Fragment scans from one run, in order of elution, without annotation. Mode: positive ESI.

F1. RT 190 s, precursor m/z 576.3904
(133.0863 11)
(205.1019 6)
(410.2405 7)
(504.7743 7)
(505.2334 8)
(527.5625 7)
(531.3365 7)
(532.3360 7)
(561.3411 10)
(576.3943 100)

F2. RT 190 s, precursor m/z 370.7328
(89.0604 100)
(90.0616 21)
(125.0980 20)
(133.0880 45)
(155.0999 32)
(177.1128 58)
(221.1427 28)
(340.2031 23)
(355.1414 19)
(362.7263 29)

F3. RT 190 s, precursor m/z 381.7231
(89.0599 35)
(133.0885 26)
(177.1138 32)
(181.0998 20)
(188.0996 27)
(221.1438 28)
(233.0710 26)
(362.2213 73)
(362.7258 31)
(373.2120 100)

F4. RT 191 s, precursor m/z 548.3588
(89.0618 59)
(119.0924 34)
(133.0862 56)
(221.1138 31)
(265.1610 31)
(513.8813 48)
(531.3587 65)
(532.3361 36)
(546.3381 32)
(548.3668 100)

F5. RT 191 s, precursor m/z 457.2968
(89.0596 59)
(103.0757 28)
(133.0869 85)
(147.1008 53)
(177.1132 100)
(191.1279 41)
(221.1366 29)
(235.1518 45)
(279.1788 64)
(457.3005 76)

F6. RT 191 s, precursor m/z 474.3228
(89.0608 9)
(133.0873 11)
(147.1026 10)
(177.1123 18)
(191.1267 9)
(269.1342 6)
(323.2086 14)
(457.3010 100)
(458.3043 26)
(474.3277 93)

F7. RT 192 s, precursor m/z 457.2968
(89.0610 54)
(133.0874 100)
(147.1030 85)
(177.1142 80)
(199.1087 31)
(232.1193 26)
(250.8874 28)
(279.1795 30)
(326.1554 28)
(395.2204 28)

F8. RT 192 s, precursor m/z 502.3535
(89.0615 33)
(117.0914 35)
(133.0869 100)
(177.1119 40)
(223.1301 31)
(239.1482 44)
(283.1751 31)
(327.1444 34)
(457.3055 50)
(487.3317 31)

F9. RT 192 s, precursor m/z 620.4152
(133.0843 12)
(185.1291 5)
(217.1457 6)
(367.2291 7)
(368.2398 5)
(413.9734 5)
(495.2990 5)
(575.3704 6)
(605.3782 9)
(620.4236 100)

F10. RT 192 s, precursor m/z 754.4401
(103.0378 30)
(133.0854 67)
(147.0714 28)
(168.1033 31)
(183.1432 27)
(666.8727 31)
(710.0643 32)
(718.5694 30)
(751.3798 31)
(754.4431 100)

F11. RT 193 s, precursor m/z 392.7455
(89.0603 69)
(133.0864 100)
(155.1008 21)
(177.1129 63)
(199.1288 17)
(221.1363 37)
(243.1537 20)
(375.1978 11)
(384.2354 18)
(384.7366 20)

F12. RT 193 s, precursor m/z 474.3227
(80.0549 14)
(133.0874 24)
(147.1001 21)
(191.1290 13)
(204.1148 9)
(267.1314 9)
(269.1394 25)
(281.1952 13)
(457.3014 100)
(458.2967 20)

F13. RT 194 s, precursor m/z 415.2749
(97.0617 48)
(124.0754 43)
(133.0833 95)
(150.0603 67)
(172.1333 51)
(177.1074 100)
(258.8908 52)
(265.1743 50)
(378.7235 43)
(413.2162 99)

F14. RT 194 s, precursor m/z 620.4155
(89.0615 7)
(177.1099 13)
(247.9619 5)
(414.1392 5)
(566.3410 5)
(567.7116 5)
(575.3646 8)
(605.3721 7)
(617.7197 7)
(620.4240 100)

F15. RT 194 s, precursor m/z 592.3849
(89.0599 13)
(133.0842 15)
(147.1050 9)
(177.1163 8)
(323.2135 9)
(573.2114 7)
(575.3657 33)
(576.3642 12)
(590.3245 7)
(592.3884 100)

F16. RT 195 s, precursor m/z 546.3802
(86.0980 4)
(133.0862 12)
(177.1118 5)
(237.1320 10)
(274.1214 5)
(501.3285 16)
(502.3297 5)
(516.3184 10)
(539.2558 5)
(546.3860 100)

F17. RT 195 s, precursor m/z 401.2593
(89.0596 23)
(103.0407 16)
(133.0885 27)
(147.1035 17)
(177.1110 9)
(191.1279 11)
(193.0486 18)
(219.1662 9)
(383.2643 100)
(384.7449 10)

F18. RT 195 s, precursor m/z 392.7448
(89.0591 47)
(102.0695 51)
(133.0858 100)
(149.0235 22)
(168.1067 27)
(177.1132 72)
(199.1802 33)
(221.1432 28)
(227.1807 24)
(246.0983 24)

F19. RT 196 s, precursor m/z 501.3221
(89.0618 33)
(131.0719 12)
(133.0841 100)
(147.0982 23)
(177.1142 57)
(191.1254 18)
(294.1953 14)
(367.2419 11)
(425.2738 11)
(501.3283 48)

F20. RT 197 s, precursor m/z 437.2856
(87.0465 55)
(89.0589 83)
(90.0735 61)
(133.0869 83)
(177.1151 100)
(205.0831 74)
(309.2093 78)
(315.2748 71)
(409.7046 64)
(435.2078 59)

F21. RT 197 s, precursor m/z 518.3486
(117.0928 5)
(133.0845 32)
(177.1123 24)
(235.1480 6)
(271.0610 5)
(309.1925 5)
(367.2401 8)
(501.3291 84)
(502.3331 17)
(518.3522 100)

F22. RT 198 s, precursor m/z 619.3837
(133.0866 100)
(177.1128 60)
(221.1482 36)
(235.1501 21)
(327.2052 32)
(375.1755 21)
(385.2342 26)
(436.7278 21)
(470.3187 23)
(601.3986 22)

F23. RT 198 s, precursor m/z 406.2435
(89.0617 61)
(133.0857 61)
(159.0997 23)
(166.0811 26)
(177.1193 49)
(192.0482 22)
(202.0560 26)
(309.1939 25)
(362.2516 27)
(406.2412 100)

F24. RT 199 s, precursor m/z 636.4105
(133.0881 21)
(175.1204 16)
(237.1286 11)
(448.7350 12)
(567.3469 12)
(568.3259 11)
(619.3807 18)
(633.3425 18)
(633.8226 11)
(636.4149 100)

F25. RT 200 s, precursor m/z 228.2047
(105.0324 28)
(149.0623 46)
(150.0635 25)
(156.1395 22)
(183.1511 100)
(184.1469 49)
(186.0137 39)
(209.1519 33)
(211.0952 24)
(228.2049 31)

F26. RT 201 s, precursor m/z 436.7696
(89.0594 52)
(103.0397 80)
(103.0840 21)
(113.0582 29)
(133.0856 100)
(177.1119 83)
(199.1174 29)
(221.1320 21)
(287.6945 32)
(425.8113 17)

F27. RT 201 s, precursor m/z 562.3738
(89.0599 6)
(129.0897 3)
(133.0873 10)
(177.1112 6)
(221.1367 2)
(235.1539 4)
(469.3080 3)
(545.3527 41)
(546.3616 7)
(562.3790 100)

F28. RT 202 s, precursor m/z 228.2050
(154.0943 48)
(167.1040 24)
(183.1500 97)
(184.1733 61)
(185.1172 36)
(209.1170 27)
(211.1378 10)
(228.2041 100)

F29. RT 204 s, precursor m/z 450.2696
(82.9471 29)
(89.0596 59)
(133.0819 100)
(177.1112 35)
(200.1542 35)
(257.1718 28)
(265.1776 29)
(321.1806 38)
(327.1728 29)
(450.2690 38)

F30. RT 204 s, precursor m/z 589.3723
(89.0589 38)
(133.0857 58)
(147.0995 18)
(177.1119 55)
(191.1292 28)
(235.1526 12)
(279.1822 14)
(323.2007 12)
(455.2851 16)
(589.3790 100)

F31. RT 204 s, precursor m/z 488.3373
(89.0597 52)
(133.0853 100)
(147.1035 19)
(177.1143 47)
(191.1275 17)
(471.3190 86)
(472.2905 29)
(472.3168 37)
(480.7961 40)
(481.3029 27)

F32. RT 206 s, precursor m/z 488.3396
(89.0602 32)
(103.0366 18)
(103.0758 17)
(133.0864 34)
(191.1301 19)
(221.1386 14)
(235.1544 13)
(471.3182 80)
(472.3127 34)
(488.3431 100)

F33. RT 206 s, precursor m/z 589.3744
(133.0880 77)
(177.1114 100)
(191.1225 53)
(221.1397 61)
(455.3080 49)
(492.0833 44)
(513.3262 69)
(542.3398 42)
(585.9175 45)
(589.3791 82)

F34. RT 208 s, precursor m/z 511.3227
(133.0892 73)
(166.0888 42)
(177.1126 100)
(243.1429 55)
(349.1867 40)
(353.2210 40)
(492.2709 44)
(500.8663 38)
(502.8208 58)
(511.3232 80)

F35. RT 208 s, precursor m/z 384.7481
(89.0600 71)
(114.0895 42)
(133.0826 35)
(151.0969 39)
(158.0191 29)
(177.1125 100)
(221.1379 35)
(311.0815 48)
(347.1777 38)
(376.2401 44)

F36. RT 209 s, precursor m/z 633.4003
(89.0593 29)
(133.0862 80)
(147.0991 25)
(177.1115 54)
(279.1785 16)
(323.1872 15)
(333.0584 19)
(455.2881 19)
(499.3104 17)
(633.4084 100)

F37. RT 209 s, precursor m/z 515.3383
(89.0605 75)
(133.0865 100)
(147.1012 13)
(175.0968 12)
(177.1127 52)
(191.1267 17)
(199.1220 13)
(221.1401 28)
(381.2513 15)
(515.3415 30)

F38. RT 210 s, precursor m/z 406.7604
(89.0588 40)
(133.0868 100)
(147.1018 20)
(166.0871 22)
(177.1145 88)
(184.1264 24)
(191.1292 33)
(206.1381 18)
(235.1595 18)
(397.2512 18)

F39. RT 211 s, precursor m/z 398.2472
(89.0587 21)
(102.0592 12)
(117.0935 12)
(133.0862 100)
(155.0986 13)
(177.1106 23)
(184.1156 16)
(190.1210 11)
(235.1530 12)
(327.2020 14)

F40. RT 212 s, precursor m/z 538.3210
(87.0420 14)
(89.0592 41)
(90.0626 14)
(133.0860 100)
(177.1130 55)
(199.1254 25)
(221.1389 63)
(265.1696 14)
(333.1643 11)
(536.3159 18)

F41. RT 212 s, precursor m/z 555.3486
(89.0615 38)
(133.0882 100)
(177.1098 40)
(221.1349 22)
(265.1668 28)
(538.3237 21)
(546.8415 67)
(547.3437 33)
(549.8257 30)
(555.3511 66)

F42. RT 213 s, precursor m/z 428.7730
(89.0601 45)
(102.0655 28)
(133.0864 63)
(177.1134 100)
(191.1281 22)
(199.1232 31)
(217.1191 24)
(221.1403 41)
(243.1542 22)
(411.2537 32)

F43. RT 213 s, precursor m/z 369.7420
(89.0598 77)
(103.0739 33)
(133.0863 100)
(177.1128 69)
(191.1273 38)
(206.1341 39)
(213.1393 28)
(221.1373 32)
(228.1473 27)
(257.1628 37)

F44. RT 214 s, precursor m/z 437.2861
(89.0580 29)
(131.0644 20)
(133.0850 100)
(177.1109 28)
(221.1346 20)
(243.1499 21)
(420.2635 24)
(420.7760 26)
(428.7809 30)
(429.2763 26)

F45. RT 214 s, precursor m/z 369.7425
(89.0588 80)
(102.0682 28)
(133.0866 100)
(168.1043 19)
(177.1105 85)
(184.1188 18)
(206.1358 22)
(228.1480 37)
(235.1556 18)
(279.1811 33)

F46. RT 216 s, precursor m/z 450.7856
(89.0593 60)
(133.0877 100)
(144.0701 17)
(175.0954 30)
(177.1116 52)
(178.1117 19)
(221.1396 27)
(228.1466 41)
(284.1784 15)
(323.2051 20)

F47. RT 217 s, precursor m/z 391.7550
(89.0600 42)
(103.0736 16)
(133.0863 100)
(173.1209 14)
(177.1122 45)
(178.1170 15)
(191.1298 19)
(206.1405 16)
(235.1498 21)
(257.1676 11)

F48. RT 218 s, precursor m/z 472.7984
(89.0609 57)
(103.0761 19)
(129.0933 16)
(131.0707 16)
(133.0853 100)
(177.1121 58)
(184.1197 30)
(221.1390 22)
(228.1431 16)
(265.1613 18)

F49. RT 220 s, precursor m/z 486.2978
(89.0585 29)
(124.0806 22)
(131.0670 13)
(133.0854 100)
(147.0991 19)
(168.1071 13)
(177.1113 72)
(199.1250 31)
(221.1377 25)
(228.1432 14)

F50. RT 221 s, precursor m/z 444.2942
(89.0595 35)
(133.0870 100)
(177.1122 52)
(217.1256 30)
(228.1452 29)
(235.1528 34)
(250.1596 37)
(427.2719 39)
(435.7856 56)
(438.2606 24)

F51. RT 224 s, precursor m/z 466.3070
(89.0598 22)
(124.0821 24)
(133.0860 100)
(177.1104 63)
(217.1258 15)
(221.1394 16)
(235.1528 20)
(239.1409 17)
(457.7977 23)
(458.3000 20)

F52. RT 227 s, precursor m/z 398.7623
(89.0597 42)
(129.0913 24)
(133.0853 100)
(147.1008 20)
(173.1186 27)
(175.0977 20)
(177.1113 46)
(213.1405 25)
(235.1551 20)
(279.1813 20)

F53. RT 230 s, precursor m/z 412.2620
(89.0605 52)
(101.0602 17)
(133.0862 100)
(168.1088 19)
(177.1127 68)
(191.1255 27)
(197.1271 24)
(206.1328 31)
(221.1431 17)
(250.1603 18)

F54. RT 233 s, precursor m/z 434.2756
(87.0453 15)
(89.0620 51)
(124.0807 25)
(131.0870 15)
(133.0856 100)
(177.1132 37)
(184.1198 23)
(191.1300 17)
(221.1357 18)
(228.1235 19)

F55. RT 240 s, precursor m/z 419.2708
(87.0621 44)
(89.0598 73)
(131.0886 31)
(133.0868 100)
(147.1023 54)
(160.1074 37)
(168.1080 35)
(177.1110 59)
(184.1673 43)
(191.1255 59)

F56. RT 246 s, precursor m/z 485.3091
(89.0574 13)
(131.0913 11)
(133.0866 100)
(153.1017 16)
(177.1127 58)
(184.1180 10)
(221.1400 18)
(228.1486 12)
(235.1550 13)
(371.2207 11)

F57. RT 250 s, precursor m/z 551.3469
(89.0591 100)
(129.0908 39)
(133.0850 64)
(147.1004 25)
(162.1068 23)
(177.1138 74)
(213.1418 30)
(235.1517 26)
(283.1726 23)
(549.3155 23)

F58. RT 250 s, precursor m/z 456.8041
(89.0589 21)
(101.0604 22)
(129.0894 30)
(133.0854 100)
(147.1003 18)
(177.1124 45)
(180.1053 18)
(191.1261 36)
(222.1635 14)
(235.1511 49)

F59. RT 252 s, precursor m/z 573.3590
(87.0787 27)
(89.0575 44)
(117.0900 32)
(133.0872 49)
(143.1090 27)
(177.1107 100)
(184.1194 37)
(219.1264 28)
(221.1426 42)
(327.2117 32)

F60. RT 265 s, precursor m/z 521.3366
(89.0598 38)
(103.0756 30)
(131.0891 23)
(133.0868 100)
(147.1032 25)
(153.0983 23)
(161.1162 22)
(177.1125 64)
(221.1483 26)
(235.1545 19)

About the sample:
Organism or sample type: Homo sapiens
Mass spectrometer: maXis
Preparation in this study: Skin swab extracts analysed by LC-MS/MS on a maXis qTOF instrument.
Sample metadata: material: skin swab extract
Dataset: skin swabs
